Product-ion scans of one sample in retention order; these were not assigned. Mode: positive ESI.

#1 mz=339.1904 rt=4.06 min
s, 20-100%	54.0145 107.0426 112.9457 116.0605 119.0158 130.0782 134.0752 147.0752 157.1019 165.8579 205.1634 207.1375 214.1576 242.9640 252.7211 259.1317 271.0855 273.1848 285.2008 289.1898 303.2396 304.2244 313.0329 319.1740 332.2372 337.1699 337.2373 337.2711

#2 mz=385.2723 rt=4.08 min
s, 20-100%	113.0956 127.0614 137.0937 147.0821 157.0474 161.1305 168.0866 171.7983 172.0932 178.0933 206.0788 218.9619 230.1633 231.9023 239.9459 271.1405 273.0442 303.1660 305.1614 312.0753 323.7288 343.1265 347.1426 349.0284 357.6568 379.2101 383.1791 383.2271

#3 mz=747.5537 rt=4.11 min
s, 20-100%	325.2152 385.2327
m, 5-20%	162.0866 217.9355 326.2096 339.1590 386.2340 387.2363 615.8101
w, 0-5%	145.1003 161.0976 192.1078 229.1590 270.9766 275.9383 303.2282 326.2430 331.1925 363.1147 364.1049 381.2200 382.2770 391.2455 492.8103 527.8015 536.1630 553.0973 577.1434

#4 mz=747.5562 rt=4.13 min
s, 20-100%	385.2340 386.2377
m, 5-20%	147.1160 325.2131 387.2400
w, 0-5%	153.8473 157.0974 161.0574 223.8173 262.1508 263.1214 327.0849 349.1736 371.9801 383.8663 564.8726

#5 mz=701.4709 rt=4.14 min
s, 20-100%	339.1566 340.1589
m, 5-20%	325.2076 341.1654 385.2329
w, 0-5%	248.0107 386.2362

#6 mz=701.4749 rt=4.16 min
s, 20-100%	339.1577 340.1596
m, 5-20%	385.2362
w, 0-5%	341.1623 386.2394 387.2399

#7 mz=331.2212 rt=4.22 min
s, 20-100%	203.1033 244.1433 285.1460
m, 5-20%	107.0855 117.0701 123.0102 164.0816 167.0655 168.0688 171.1160 177.0939 204.1063 207.0959 222.1151 229.0823 230.0852 234.0559 245.1454 246.1539 253.1544 269.1004 273.1451 276.1319 286.1456 325.0050 329.1708
w, 0-5%	92.0546 138.0064

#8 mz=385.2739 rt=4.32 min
s, 20-100%	84.9980 95.0839 133.0655 151.1030 163.1144 165.0207 175.0160 187.1461 199.1459 202.9178 207.0971 214.9296 217.0379 219.0965 225.0843 229.0750 229.8949 267.0836 275.1725 285.1701 292.0352 305.9651 307.1857 325.2137 343.2207 383.0716 383.1222 383.2200

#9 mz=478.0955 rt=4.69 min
s, 20-100%	168.0321 170.0323 257.1074 348.0101 349.0085 350.0063 352.0016
m, 5-20%	136.0872 138.8939 169.0386 177.0227 181.0213 204.8901 229.0726 234.9429 274.2069 274.8860 283.3325 317.1098 320.0080 322.0086 324.0074 351.0056 353.9886 401.1720 402.2527 413.1846 476.2869

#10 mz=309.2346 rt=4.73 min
s, 20-100%	121.0621 149.0928 194.1266 235.1297
m, 5-20%	86.9946 159.1191 164.1122 166.0577 166.0945 168.1385 175.1110 178.0564 195.1272 207.0981 214.0381 214.9919 218.1035 223.1216 234.1199 236.1287 241.1313 243.1221 272.8902 274.1956 276.1242 278.7224 291.1899 307.1583

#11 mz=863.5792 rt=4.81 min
s, 20-100%	383.2214 443.2412 444.2420
m, 5-20%	315.1556 323.1956 324.2130 339.1566 360.8972 361.1921 370.0912 385.2404 394.1249 397.1843 404.2301 415.1764 443.1770 443.3872 445.2523 446.2786 462.2592 462.9379 485.2811 560.2392 579.1256 609.1345 653.3091 806.1842 820.2502

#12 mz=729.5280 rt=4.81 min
s, 20-100%	309.2017 345.1982 383.2206 443.2382 444.2390
m, 5-20%	119.0831 134.9914 149.0934 158.9987 202.1393 247.0876 251.1451 259.0932 305.1655 307.1920 309.0779 310.2100 313.1208 323.2060 346.2043 372.3722 385.0373 409.2823 438.2072 443.1694 445.2462 461.2441 633.3949

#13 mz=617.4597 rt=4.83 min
s, 20-100%	207.0960 246.1564 287.1607 309.2026 331.1855 333.2032 334.2090
m, 5-20%	68.0893 106.8450 181.0773 188.0837 204.0675 206.1259 209.1152 217.0776 293.3393 307.1607 310.1996 313.1739 314.1814 322.2883 325.1680 327.1204 330.1658 332.1879 335.2226 351.1834 493.2995

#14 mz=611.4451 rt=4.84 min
s, 20-100%	211.0634 229.0746 247.0846 307.1585 325.1691 326.1776 343.1797 383.1718 479.2643 575.3625
m, 5-20%	165.0185 212.0692 223.0581 230.0782 243.0875 289.1493 308.1584 309.1655 317.2082 324.1522 331.1777 332.1937 341.1694 342.1587 344.1814 384.1709 480.2668 494.2308

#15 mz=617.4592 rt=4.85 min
s, 20-100%	309.2033 331.1850 332.1839 333.2033 334.2065
m, 5-20%	131.0057 137.1080 145.0212 149.0906 179.1281 187.0675 195.1027 205.0804 206.1290 207.0997 212.0662 223.0682 246.1614 287.1599 292.2057 309.0780 310.2133 311.1453 313.1738 315.1923 329.1374 331.2380 599.3572

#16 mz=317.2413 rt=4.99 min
s, 20-100%	91.0532 131.0849 145.1020 219.1365 221.1529 245.1506 259.1668 281.1911 299.1964 300.2040 315.1943
m, 5-20%	95.0926 107.0858 117.0680 119.0902 141.0680 142.0751 143.0867 159.0839 161.0946 161.1395 172.1196 185.1351 209.1313 215.1396 223.1377 251.1986 253.1956

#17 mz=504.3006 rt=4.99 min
s, 20-100%	164.0587 167.0334 227.0560 243.1345 247.0594 251.0630 251.0931 264.2008 276.1571 282.1309 306.0837 323.1532 329.1072 331.1643 350.8827 358.2597 375.1494 409.1694 423.2301 432.1759 443.2195 446.2070 448.1972 453.0080 461.2577 462.2444 465.0549 468.3045

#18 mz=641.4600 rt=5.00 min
s, 20-100%	204.1107 247.1312 333.2021
m, 5-20%	140.0639 141.0760 143.9095 154.9601 206.1280 207.0954 211.1283 234.0498 245.1553 246.1251 255.0956 287.1653 302.2146 315.1590 315.1939 331.1520 331.1820 334.2046 355.1823 356.1944 362.1872 375.0376 392.1876 508.6975 619.2429

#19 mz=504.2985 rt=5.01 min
s, 20-100%	118.1208 135.1184 140.0686 168.1100 176.0362 205.0577 209.1092 225.1231 238.1096 250.0864 250.1683 267.0854 273.1016 275.1980 291.0941 338.1783 341.1412 349.1654 366.2044 371.1654 387.2499 389.2102 402.7788 431.2124 461.2379 462.2270 463.2385 464.2054

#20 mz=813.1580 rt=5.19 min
s, 20-100%	381.0576 417.0324 419.0281 421.0272
m, 5-20%	173.0212 267.0933 271.0881 288.9153 310.0822 360.8439 373.7784 382.0652 383.0472 384.0529 417.2461 418.0393 420.0341 420.0807 422.0291 432.2417 507.1500 600.1996 763.1754 765.3261 782.6521
w, 0-5%	354.0912 418.3279 725.0170

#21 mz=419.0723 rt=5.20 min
s, 20-100%	381.0559 382.0699 383.0529 417.0312
m, 5-20%	140.0498 140.0780 151.0401 180.0692 205.0349 230.0308 233.1192 271.1029 289.1064 297.0757 307.0578 308.0675 309.0566 328.8184 331.1581 337.1789 349.1638 357.2032 367.1763 371.1443 371.1912 375.9783 384.0521 417.2261

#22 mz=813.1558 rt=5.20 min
s, 20-100%	381.0544 383.0537 417.0331 419.0294 420.0363 421.0262
m, 5-20%	153.1473 225.0874 249.1077 250.1022 271.0879 272.0886 307.0573 317.6895 331.1967 382.0634 384.0638 385.0423 390.1962 418.0337 420.2756 422.0238 423.0294 445.1609 454.1689 475.2320 725.4032 726.0732

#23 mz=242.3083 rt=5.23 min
s, 20-100%	68.0073 109.0634 127.0394 130.0125 133.0612 137.0941 140.0500 146.9860 162.9714 164.1073 180.9812 182.0910 187.0050 192.0892 199.1183 200.0684 210.0487 211.0592 217.0794 219.0662 223.0535 225.0758 226.2176 235.1046

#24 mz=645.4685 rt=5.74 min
s, 20-100%	207.0988 335.2192 336.2216
m, 5-20%	130.8920 175.1086 195.0993 208.1028 247.1328 248.1325 275.2029 315.1878 317.2063 333.2061 351.1767 370.1989
w, 0-5%	182.0105 206.0837 224.0472 231.1189 249.1488 259.0775 263.1237 275.0742 281.0696 336.1258 352.1905 428.2477 628.3915

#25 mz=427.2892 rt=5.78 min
s, 20-100%	367.2243 368.2275
w, 0-5%	369.2342

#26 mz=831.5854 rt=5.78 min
s, 20-100%	367.2228 427.2461 428.2487
m, 5-20%	368.2292 369.2351 429.2530 445.2581
w, 0-5%	195.0289 215.0612 280.8360 307.2051 327.2152 339.1931 367.0736 373.9098 380.2269 426.7869 426.9802 429.2115 430.2566 449.2556 460.8983 467.2076 527.2484 538.9512 562.9696 609.8864 820.4159

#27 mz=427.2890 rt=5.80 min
s, 20-100%	367.2252 368.2281
w, 0-5%	307.2047 369.2332

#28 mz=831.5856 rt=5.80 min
s, 20-100%	367.2242 427.2448
m, 5-20%	368.2254 428.2475 429.2521
w, 0-5%	189.1772 251.1295 369.2294 430.2592 447.0991 479.2797 782.0194

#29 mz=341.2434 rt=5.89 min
s, 20-100%	86.0765 117.0685 125.0955 129.0724 131.0830 133.1023 145.1037 159.1191 161.0929 165.0030 183.1179 188.0838 194.1073 201.1560 211.1496 215.1467 223.1513 229.0873 247.1697 250.0803 260.7966 262.1479 263.1592 283.1713 298.2189 321.2460 325.2156 326.2156

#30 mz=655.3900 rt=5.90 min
s, 20-100%	339.1551 340.1584 343.2284 391.1824
m, 5-20%	149.0184 157.0277 192.1827 227.1100 243.0693 331.2041 337.1694 340.1242 358.1355 361.2348 363.1808 377.1600 384.0930 392.1912 419.8721 421.1819 475.7659 502.1488 564.1264 566.2834 579.3793 637.2966 640.3694 647.9949

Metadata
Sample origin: Cyanobacteria
Instrument: maXis
Preparation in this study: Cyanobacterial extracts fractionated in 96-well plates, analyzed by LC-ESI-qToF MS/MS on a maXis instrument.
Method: LC-ESI-qToF MS/MS, maXis
Dataset: Cyanobacteria
